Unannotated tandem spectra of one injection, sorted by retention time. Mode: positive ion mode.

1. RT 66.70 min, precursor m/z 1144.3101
237.0189 <1.00> / 281.0120 <0.13> / 311.0566 <0.39> / 340.9517 <0.17> / 355.0772 <0.32> / 371.0449 <0.27> / 385.0984 <0.18> / 429.0594 <0.32> / 445.0843 <0.16> / 459.1119 <0.20> / 533.1655 <0.13> / 607.2024 <0.21> / 681.2039 <0.16> / 755.2642 <0.14>

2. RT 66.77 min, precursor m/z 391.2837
113.0811 <0.32> / 148.9630 <0.92> / 166.9984 <0.20> / 233.2300 <0.01> / 259.7195 <0.01> / 261.0497 <0.22> / 279.1489 <1.00> / 289.2290 <0.02> / 346.2125 <0.02> / 373.4075 <0.07> / 374.3917 <0.01>

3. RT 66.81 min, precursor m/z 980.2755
149.0448 <0.80> / 167.0552 <0.14> / 221.0840 <0.84> / 225.0427 <0.54> / 239.0946 <0.35> / 281.0510 <0.74> / 285.0097 <0.36> / 299.0616 <0.93> / 341.0178 <0.66> / 344.9752 <0.20> / 355.0696 <0.95> / 359.0285 <1.00> / 415.0364 <0.44> / 429.0886 <0.23>

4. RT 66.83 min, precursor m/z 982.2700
149.0447 <0.99> / 221.0837 <1.00> / 225.0424 <0.69> / 239.0944 <0.45> / 281.0504 <0.83> / 285.0096 <0.29> / 299.0614 <0.88> / 301.0588 <0.33> / 341.0172 <0.58> / 355.0693 <0.69> / 357.0676 <0.34> / 359.0281 <0.70> / 360.0280 <0.34> / 361.0267 <0.33>

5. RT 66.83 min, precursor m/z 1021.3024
563.1720 <0.44> / 795.7816 <0.35> / 819.9324 <0.72> / 891.9955 <0.77> / 892.9574 <0.34> / 935.7064 <0.54> / 937.6995 <1.00> / 945.9803 <0.54> / 946.6642 <0.44> / 957.9603 <0.32> / 961.7927 <0.45> / 991.0155 <0.62> / 1004.2694 <1.00> / 1004.9994 <0.74>

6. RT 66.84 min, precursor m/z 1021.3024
519.4629 <0.39> / 560.7111 <0.72> / 742.6699 <0.36> / 747.0957 <0.50> / 754.2109 <0.43> / 810.1644 <0.32> / 839.7950 <0.53> / 884.0697 <0.36> / 939.9585 <0.32> / 958.0068 <0.36> / 976.9480 <0.50> / 986.1685 <0.55> / 1003.0623 <1.00> / 1003.9872 <0.61>

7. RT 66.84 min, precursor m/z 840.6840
196.9978 <0.31> / 237.0777 <0.04> / 545.5155 <0.04> / 599.5566 <0.05> / 601.6536 <0.04> / 655.6036 <0.19> / 656.6734 <0.04> / 763.7140 <0.03> / 777.6471 <0.04> / 779.7258 <0.10> / 780.6824 <1.00> / 781.6748 <0.35> / 795.6798 <0.34> / 823.8146 <0.10>

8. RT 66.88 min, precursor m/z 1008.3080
281.1853 <0.45> / 341.1082 <0.75> / 355.2829 <1.00> / 429.2311 <0.89> / 503.1191 <0.49> / 572.6172 <0.35> / 812.9244 <0.55> / 834.7952 <0.43> / 858.0634 <0.54> / 904.7439 <0.33> / 946.1138 <0.28> / 947.9095 <0.52> / 978.2185 <0.47> / 990.9950 <0.60>

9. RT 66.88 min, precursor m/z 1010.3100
281.2342 <0.54> / 282.0529 <0.31> / 535.2599 <0.25> / 562.5629 <0.14> / 725.2959 <0.17> / 863.7522 <0.19> / 874.6356 <0.21> / 894.8284 <0.18> / 921.9515 <0.35> / 949.9542 <0.30> / 964.1902 <0.22> / 973.8483 <0.23> / 991.9330 <0.28> / 993.0720 <1.00>

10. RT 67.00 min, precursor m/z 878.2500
184.0146 <0.61> / 266.9656 <0.20> / 341.0916 <0.20> / 355.0704 <0.62> / 371.1771 <1.00> / 429.2599 <0.21> / 445.2007 <0.63> / 519.0249 <0.15> / 736.7878 <0.33> / 737.6876 <0.48> / 818.5687 <0.47> / 859.6370 <0.20> / 860.7347 <0.21> / 869.7996 <0.19>

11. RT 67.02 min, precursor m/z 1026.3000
355.2385 <0.37> / 414.3465 <0.38> / 753.6479 <0.39> / 771.2925 <0.41> / 837.6056 <1.00> / 853.9844 <0.38> / 864.8357 <0.37> / 938.0466 <0.64> / 952.5658 <0.34> / 964.2400 <0.53> / 966.0527 <0.55> / 966.8074 <0.50> / 991.6539 <0.71> / 1007.9561 <0.96>

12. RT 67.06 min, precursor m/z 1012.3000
429.1958 <0.33> / 544.4633 <0.23> / 693.6760 <0.38> / 708.6305 <0.26> / 798.6782 <0.27> / 935.8700 <0.20> / 937.1559 <0.32> / 950.3120 <0.60> / 954.1487 <0.28> / 968.0205 <0.31> / 977.2432 <0.20> / 980.8008 <0.45> / 994.2196 <1.00> / 995.0887 <0.78>

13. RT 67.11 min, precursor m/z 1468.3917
734.5555 <0.25> / 735.8782 <0.29> / 866.3798 <0.47> / 870.4940 <0.44> / 895.5298 <0.98> / 896.4403 <1.00> / 897.5588 <0.21> / 921.8771 <0.51> / 935.3787 <0.50> / 1146.2610 <0.34> / 1206.2017 <0.19> / 1213.3422 <0.30> / 1365.2561 <0.82> / 1409.4133 <0.62>

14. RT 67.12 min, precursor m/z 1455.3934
575.6481 <0.19> / 577.7948 <0.08> / 578.7014 <0.12> / 603.6201 <0.18> / 605.4441 <0.15> / 748.5189 <0.15> / 851.6377 <0.58> / 852.6747 <0.50> / 853.3416 <0.18> / 877.6710 <0.42> / 878.7151 <1.00> / 924.5500 <0.25> / 1163.1860 <0.20> / 1437.3439 <0.08>

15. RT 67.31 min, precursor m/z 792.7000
492.4679 <0.42> / 493.4627 <0.46> / 494.4684 <0.45> / 495.4842 <0.36> / 520.4982 <0.22> / 521.4846 <0.25> / 547.5176 <0.16> / 549.6389 <0.16> / 574.5322 <0.23> / 575.5479 <0.31> / 602.5940 <0.39> / 603.5953 <0.71> / 651.5948 <0.42> / 775.7161 <1.00>

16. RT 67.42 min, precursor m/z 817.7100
184.0259 <1.00> / 185.0145 <0.16> / 519.4896 <0.15> / 520.4736 <0.21> / 545.5321 <0.06> / 546.5110 <0.09> / 573.4922 <0.05> / 574.5562 <0.08> / 599.6229 <0.09> / 600.5508 <0.20> / 782.7881 <0.06> / 798.7526 <0.09> / 799.8081 <0.25> / 800.7429 <0.60>

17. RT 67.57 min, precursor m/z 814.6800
183.9833 <1.00> / 185.0049 <0.11> / 392.2888 <0.02> / 493.4775 <0.06> / 627.6338 <0.02> / 629.5594 <0.08> / 673.7166 <0.03> / 754.6460 <0.04> / 755.5997 <0.02> / 756.6658 <0.03> / 771.5370 <0.02> / 795.7449 <0.09> / 796.8210 <0.23> / 797.7460 <0.05>

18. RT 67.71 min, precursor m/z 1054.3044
149.0447 <0.77> / 221.0840 <0.81> / 225.0427 <0.50> / 239.0945 <0.39> / 281.0510 <0.60> / 285.0093 <0.34> / 299.0615 <0.73> / 300.0619 <0.25> / 341.0179 <0.38> / 355.0694 <1.00> / 356.0701 <0.50> / 359.0282 <0.55> / 360.0288 <0.28> / 415.0361 <0.28>

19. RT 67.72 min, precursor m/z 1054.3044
266.9905 <0.14> / 267.9897 <0.06> / 281.0383 <0.48> / 282.0233 <0.18> / 341.0266 <0.19> / 342.0115 <0.10> / 355.0757 <1.00> / 356.0471 <0.53> / 429.1080 <0.43> / 430.1028 <0.30> / 503.1559 <0.33> / 504.1461 <0.33> / 578.1503 <0.06> / 1038.3912 <0.08>

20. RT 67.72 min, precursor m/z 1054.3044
149.0447 <0.62> / 167.0553 <0.12> / 221.0840 <0.77> / 225.0426 <0.53> / 239.0947 <0.32> / 281.0509 <0.54> / 285.0094 <0.36> / 299.0616 <0.73> / 341.0176 <0.40> / 344.9762 <0.15> / 355.0694 <1.00> / 359.0280 <0.58> / 400.9831 <0.11> / 415.0363 <0.30>

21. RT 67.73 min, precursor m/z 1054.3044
248.9987 <0.05> / 250.9901 <0.04> / 265.0378 <0.04> / 267.0147 <0.14> / 281.0655 <0.46> / 325.0104 <0.04> / 341.0559 <0.19> / 355.0861 <1.00> / 355.7318 <0.06> / 415.0637 <0.07> / 429.1294 <0.49> / 503.1046 <0.45> / 577.1285 <0.08> / 1037.3260 <0.05>

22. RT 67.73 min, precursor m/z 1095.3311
650.5901 <0.18> / 713.3370 <0.24> / 810.8977 <0.37> / 901.0223 <0.18> / 938.9489 <0.17> / 1008.0352 <0.29> / 1009.3260 <0.24> / 1020.2377 <0.19> / 1035.2374 <0.24> / 1036.3243 <0.39> / 1036.9750 <0.24> / 1067.3013 <0.16> / 1078.1261 <1.00> / 1079.1165 <0.72>

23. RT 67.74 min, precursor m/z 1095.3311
660.1983 <0.15> / 781.6266 <0.16> / 838.9240 <0.16> / 900.8911 <0.21> / 964.0857 <0.21> / 1003.0895 <0.15> / 1007.8281 <0.25> / 1023.3032 <0.14> / 1033.0624 <0.12> / 1036.1548 <0.15> / 1052.0448 <0.18> / 1059.9630 <0.26> / 1077.1313 <0.53> / 1078.0583 <1.00>

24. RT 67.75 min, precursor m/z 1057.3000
281.0331 <0.52> / 282.0155 <0.32> / 283.0287 <0.23> / 355.0897 <1.00> / 356.0530 <0.78> / 357.0312 <0.67> / 358.0441 <0.26> / 429.0833 <0.38> / 430.0836 <0.40> / 431.0749 <0.34> / 503.1058 <0.28> / 504.1380 <0.34> / 505.1261 <0.35> / 506.0904 <0.23>

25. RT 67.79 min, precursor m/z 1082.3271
355.1038 <0.68> / 429.1456 <1.00> / 503.2356 <0.44> / 754.7789 <0.20> / 823.7839 <0.17> / 838.8997 <0.26> / 990.4852 <0.16> / 997.7653 <0.26> / 1020.1046 <0.39> / 1036.1588 <0.17> / 1046.0764 <0.16> / 1047.2278 <0.31> / 1064.2053 <0.63> / 1065.1625 <0.44>

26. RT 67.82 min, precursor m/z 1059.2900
281.0791 <0.47> / 282.0229 <0.29> / 283.0287 <0.48> / 355.0353 <0.60> / 356.1252 <0.61> / 357.0591 <1.00> / 358.0321 <0.45> / 430.0749 <0.30> / 431.0728 <0.47> / 432.0674 <0.38> / 505.0976 <0.51> / 506.1722 <0.43> / 507.1114 <0.28> / 1042.2288 <0.28>

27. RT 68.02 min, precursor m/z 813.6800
183.9800 <1.00> / 627.5912 <0.02> / 628.5758 <0.14> / 753.5869 <0.04> / 754.6090 <0.03> / 795.7008 <0.25> / 796.5870 <0.01>

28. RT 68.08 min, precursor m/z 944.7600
313.2211 <0.05> / 314.2325 <0.04> / 597.5105 <0.15> / 598.5460 <0.18> / 599.5472 <0.42> / 621.5178 <0.05> / 623.5538 <0.26> / 624.5375 <0.24> / 625.5706 <0.37> / 647.5486 <0.17> / 649.5916 <0.15> / 671.5386 <0.04> / 909.8607 <0.07> / 927.8022 <1.00>

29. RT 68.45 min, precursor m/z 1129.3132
149.0445 <0.94> / 221.0838 <1.00> / 225.0423 <0.79> / 239.0943 <0.56> / 281.0506 <0.69> / 285.0090 <0.49> / 299.0612 <0.68> / 300.0620 <0.23> / 341.0173 <0.49> / 355.0690 <0.96> / 356.0692 <0.37> / 357.0677 <0.34> / 359.0271 <0.76> / 360.0286 <0.30>

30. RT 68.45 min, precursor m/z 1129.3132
149.0447 <0.92> / 221.0840 <1.00> / 225.0426 <0.72> / 239.0945 <0.42> / 281.0509 <0.61> / 285.0092 <0.44> / 299.0614 <0.73> / 300.0612 <0.22> / 341.0174 <0.52> / 355.0694 <0.98> / 356.0700 <0.47> / 359.0281 <0.77> / 360.0288 <0.29> / 429.0877 <0.21>

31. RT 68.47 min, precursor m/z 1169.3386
431.5094 <0.23> / 487.3840 <0.35> / 538.5096 <0.34> / 898.2023 <0.24> / 1014.2734 <0.64> / 1036.0863 <0.33> / 1083.0880 <0.46> / 1107.1719 <0.29> / 1110.3724 <0.39> / 1112.2278 <0.42> / 1125.2924 <0.35> / 1135.4146 <0.38> / 1152.1195 <1.00> / 1153.0924 <0.40>

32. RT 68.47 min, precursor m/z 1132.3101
149.0447 <0.95> / 221.0839 <1.00> / 225.0423 <0.71> / 239.0937 <0.38> / 281.0511 <0.52> / 299.0614 <0.59> / 341.0171 <0.47> / 343.0161 <0.38> / 355.0692 <0.72> / 356.0703 <0.51> / 357.0667 <0.64> / 359.0292 <0.50> / 360.0287 <0.40> / 361.0255 <0.45>

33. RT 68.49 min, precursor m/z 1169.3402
485.2736 <0.41> / 533.4527 <0.32> / 567.4349 <0.28> / 603.2406 <0.28> / 677.6104 <0.36> / 765.7406 <0.28> / 915.7272 <0.25> / 941.2291 <0.27> / 953.1533 <0.29> / 994.8795 <0.26> / 1106.1260 <0.60> / 1109.1412 <0.33> / 1139.0795 <0.42> / 1151.0616 <1.00>

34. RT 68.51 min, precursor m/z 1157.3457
281.1475 <0.27> / 341.0943 <0.42> / 563.1167 <0.26> / 795.5798 <0.28> / 801.6917 <0.24> / 998.9230 <0.31> / 1035.2197 <0.49> / 1077.3173 <0.26> / 1094.9725 <0.26> / 1102.1019 <0.28> / 1113.3766 <1.00> / 1113.9778 <0.28> / 1123.2332 <0.81> / 1141.2500 <0.78>

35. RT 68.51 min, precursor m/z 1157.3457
281.0946 <0.33> / 296.0881 <0.37> / 341.1802 <0.31> / 356.2054 <0.54> / 430.0498 <0.40> / 968.7915 <0.39> / 1025.0903 <0.33> / 1083.2386 <0.46> / 1094.2349 <0.77> / 1098.0461 <0.42> / 1112.4423 <0.72> / 1122.2510 <0.36> / 1137.8311 <0.76> / 1139.1252 <1.00>

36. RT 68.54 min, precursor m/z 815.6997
184.0320 <1.00> / 185.0141 <0.11> / 675.7189 <0.01> / 797.8202 <0.07> / 798.7819 <0.19>

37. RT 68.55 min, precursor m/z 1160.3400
341.1263 <0.67> / 355.1531 <0.82> / 356.4268 <0.68> / 357.1025 <0.43> / 506.5305 <0.47> / 571.5112 <0.43> / 738.7216 <0.93> / 748.7240 <0.43> / 758.1176 <0.59> / 789.1725 <0.53> / 934.6454 <0.68> / 999.9624 <0.89> / 1009.9932 <1.00> / 1100.2114 <0.66>

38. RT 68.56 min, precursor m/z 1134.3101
282.9754 <0.25> / 342.9642 <0.39> / 355.0358 <0.48> / 356.0402 <0.53> / 357.0347 <0.81> / 358.0618 <0.47> / 359.0726 <0.36> / 429.1596 <0.45> / 430.0922 <0.59> / 431.0880 <1.00> / 432.0794 <0.61> / 433.0234 <0.57> / 506.1447 <0.26> / 1117.2938 <0.32>

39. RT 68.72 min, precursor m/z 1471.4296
831.3846 <0.04> / 873.5424 <0.63> / 875.6105 <0.11> / 879.4908 <0.11> / 903.3450 <0.07> / 1127.4562 <0.13> / 1201.3234 <0.10> / 1412.1526 <0.04> / 1422.7371 <0.45> / 1423.5059 <1.00> / 1425.1132 <0.03>

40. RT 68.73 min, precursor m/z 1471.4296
312.0937 <0.08> / 468.3097 <0.04> / 504.2021 <0.04> / 1200.6167 <0.11> / 1265.5500 <0.40> / 1374.2369 <0.09> / 1421.8494 <0.61> / 1422.5726 <1.00>

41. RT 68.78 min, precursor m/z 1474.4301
461.1090 <0.14> / 599.6290 <0.38> / 601.5460 <0.21> / 683.5590 <0.18> / 855.4445 <0.18> / 873.5042 <1.00> / 874.2900 <0.27> / 875.6371 <0.85> / 880.5885 <0.14> / 1280.3226 <0.17> / 1424.5569 <0.29> / 1425.5282 <0.65> / 1426.4150 <0.18> / 1438.5774 <0.26>

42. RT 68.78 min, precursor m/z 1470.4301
829.3922 <0.09> / 849.8481 <0.04> / 851.7513 <0.05> / 873.5238 <0.06> / 887.6838 <0.05> / 921.9009 <0.07> / 1200.2028 <0.06> / 1372.1428 <0.06> / 1420.7236 <0.29> / 1421.4730 <1.00> / 1422.5309 <0.05> / 1434.6384 <0.07> / 1437.9976 <0.06> / 1470.4192 <0.34>

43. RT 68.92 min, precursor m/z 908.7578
299.2181 <0.04> / 561.5617 <0.07> / 575.5660 <0.54> / 587.5502 <0.35> / 589.5881 <0.05> / 609.5386 <0.06> / 611.5363 <0.21> / 623.5784 <0.08> / 635.5637 <0.22> / 637.5568 <0.06> / 649.5737 <0.05> / 863.7725 <0.03> / 873.8319 <0.07> / 891.7948 <1.00>

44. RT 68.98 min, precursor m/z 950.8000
602.5980 <0.19> / 603.5907 <0.50> / 604.6047 <0.61> / 605.5618 <0.28> / 621.5117 <0.62> / 622.5553 <0.79> / 645.6240 <0.61> / 646.5643 <1.00> / 651.5999 <0.12> / 652.7018 <0.11> / 693.5389 <0.47> / 694.6238 <0.98> / 932.9840 <0.22> / 933.8828 <0.82>

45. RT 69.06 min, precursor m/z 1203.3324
149.0448 <0.93> / 221.0840 <1.00> / 225.0427 <0.74> / 239.0947 <0.43> / 281.0511 <0.71> / 285.0094 <0.38> / 299.0616 <0.90> / 300.0617 <0.25> / 341.0179 <0.56> / 355.0698 <0.76> / 356.0704 <0.29> / 359.0285 <0.71> / 360.0284 <0.29> / 415.0370 <0.23>

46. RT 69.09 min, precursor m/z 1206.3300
281.1016 <0.71> / 283.1461 <0.43> / 341.0665 <0.34> / 342.0518 <0.40> / 355.0779 <0.47> / 356.0913 <0.54> / 357.0844 <0.65> / 429.1367 <0.85> / 430.1386 <0.82> / 431.1913 <1.00> / 432.1994 <0.28> / 504.1696 <0.28> / 505.1698 <0.57> / 1173.1252 <0.34>

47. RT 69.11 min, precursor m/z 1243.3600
513.4281 <0.42> / 737.4169 <0.43> / 994.2258 <0.24> / 1048.2861 <0.42> / 1053.4003 <0.43> / 1054.0231 <0.21> / 1072.1438 <0.20> / 1115.2261 <0.34> / 1182.7191 <0.52> / 1183.8455 <0.30> / 1189.0677 <0.21> / 1207.3107 <0.21> / 1225.3097 <1.00> / 1226.2174 <0.40>

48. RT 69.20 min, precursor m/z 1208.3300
281.0485 <0.34> / 282.9867 <0.28> / 343.0627 <0.32> / 355.1165 <0.33> / 356.0256 <0.39> / 357.0849 <0.46> / 358.0670 <0.34> / 429.0522 <0.29> / 430.1724 <0.47> / 431.0863 <0.63> / 433.0515 <0.47> / 504.2072 <0.29> / 506.1860 <0.43> / 1208.3468 <1.00>

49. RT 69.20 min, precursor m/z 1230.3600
641.4210 <0.18> / 643.8810 <0.26> / 681.4634 <0.17> / 769.8483 <0.19> / 888.1202 <0.27> / 937.8284 <0.16> / 982.0275 <0.20> / 1020.1653 <0.15> / 1102.4978 <0.18> / 1113.0878 <0.24> / 1142.2466 <0.33> / 1185.4552 <0.48> / 1213.1461 <1.00> / 1214.4095 <0.27>

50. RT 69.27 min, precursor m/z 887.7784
575.6526 <0.08> / 587.6597 <0.06> / 588.5796 <0.12> / 589.6309 <0.14> / 590.6542 <0.09> / 600.6093 <0.10> / 601.5437 <0.14> / 602.6578 <0.15> / 631.5183 <0.07> / 827.8143 <0.05> / 852.8838 <0.10> / 869.0682 <0.05> / 869.8871 <0.17> / 870.8218 <1.00>

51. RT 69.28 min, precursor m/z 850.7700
549.5443 <0.33> / 550.6131 <0.45> / 551.5764 <0.43> / 552.5369 <0.39> / 553.6302 <0.22> / 569.4114 <0.20> / 575.5420 <0.30> / 576.5646 <0.55> / 577.5885 <0.64> / 578.5657 <0.62> / 579.5710 <0.41> / 597.5161 <0.31> / 604.5338 <0.23> / 833.7822 <1.00>

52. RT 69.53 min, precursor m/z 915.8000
576.6675 <0.06> / 600.6550 <0.09> / 601.5120 <0.13> / 602.5428 <0.20> / 615.5543 <0.13> / 616.5434 <0.27> / 617.5830 <0.13> / 618.5280 <0.28> / 855.8000 <0.17> / 856.9301 <0.11> / 880.8068 <0.28> / 897.2212 <0.06> / 897.8817 <0.15> / 898.8370 <1.00>

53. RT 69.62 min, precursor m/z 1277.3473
266.8756 <0.14> / 281.0199 <0.59> / 325.1052 <0.16> / 341.0192 <0.36> / 355.0535 <1.00> / 356.1025 <0.42> / 357.1257 <0.34> / 429.1002 <0.78> / 430.1599 <0.46> / 431.2225 <0.40> / 503.1432 <0.50> / 504.1852 <0.48> / 505.1488 <0.28> / 1245.2439 <0.19>

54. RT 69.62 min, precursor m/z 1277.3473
266.8846 <0.14> / 281.0059 <0.53> / 282.1008 <0.12> / 324.9749 <0.13> / 326.9420 <0.12> / 340.9858 <0.37> / 341.9562 <0.15> / 355.0316 <1.00> / 356.0671 <0.36> / 429.1725 <0.95> / 430.0716 <0.45> / 503.1487 <0.66> / 504.1803 <0.47> / 577.1124 <0.13>

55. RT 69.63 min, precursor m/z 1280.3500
281.0690 <0.48> / 283.0920 <0.37> / 341.0190 <0.37> / 343.0903 <0.33> / 355.0838 <1.00> / 356.0947 <0.73> / 357.0651 <0.84> / 429.1078 <0.89> / 430.0822 <0.78> / 431.0996 <0.96> / 432.1490 <0.32> / 503.1577 <0.31> / 504.1245 <0.37> / 505.1323 <0.54>

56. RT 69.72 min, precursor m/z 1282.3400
280.9904 <0.39> / 282.9870 <0.44> / 342.9773 <0.40> / 355.0623 <0.54> / 356.0248 <0.62> / 357.0210 <0.86> / 358.0160 <0.38> / 429.0035 <0.37> / 430.0513 <0.46> / 431.0393 <1.00> / 432.1508 <0.51> / 433.0900 <0.38> / 505.1086 <0.76> / 506.0479 <0.37>

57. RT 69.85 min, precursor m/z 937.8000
589.6831 <0.04> / 590.6045 <0.07> / 603.5381 <0.14> / 604.6753 <0.23> / 615.6348 <0.06> / 616.7272 <0.13> / 636.6179 <0.03> / 637.5553 <0.08> / 638.6078 <0.15> / 640.5912 <0.08> / 650.5940 <0.05> / 664.6586 <0.04> / 902.9022 <0.06> / 920.8439 <1.00>

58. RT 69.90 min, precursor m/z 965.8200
601.6172 <0.11> / 602.6259 <0.08> / 603.8102 <0.27> / 604.6575 <0.31> / 618.5750 <0.09> / 620.8010 <0.15> / 637.7246 <0.08> / 666.5918 <0.18> / 667.7549 <0.08> / 905.6064 <0.27> / 929.9952 <0.09> / 930.8191 <0.23> / 948.1974 <0.99> / 948.9202 <1.00>

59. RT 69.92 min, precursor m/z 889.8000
551.5966 <0.16> / 553.5462 <0.09> / 588.5499 <0.18> / 589.5742 <0.36> / 590.5521 <0.42> / 591.5835 <0.34> / 592.5922 <0.28> / 601.5598 <0.10> / 602.5667 <0.23> / 603.5787 <0.36> / 604.5833 <0.29> / 854.8215 <0.13> / 871.9185 <0.19> / 872.7976 <1.00>

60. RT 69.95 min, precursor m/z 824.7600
523.5711 <0.15> / 524.5740 <0.40> / 525.5457 <0.35> / 549.5952 <0.30> / 550.5892 <1.00> / 551.5786 <0.99> / 552.5683 <0.22> / 553.5705 <0.19> / 577.6114 <0.14> / 578.6108 <0.49> / 579.5710 <0.53> / 580.2299 <0.02> / 806.8198 <0.04> / 807.8163 <0.17>

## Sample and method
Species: Mus musculus
Acquired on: LTQ Orbitrap Velos
Method: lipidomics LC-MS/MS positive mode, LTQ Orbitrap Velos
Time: 4 days
Material: lung
Study: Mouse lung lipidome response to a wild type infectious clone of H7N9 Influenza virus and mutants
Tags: omics, lipidomics, H7N9
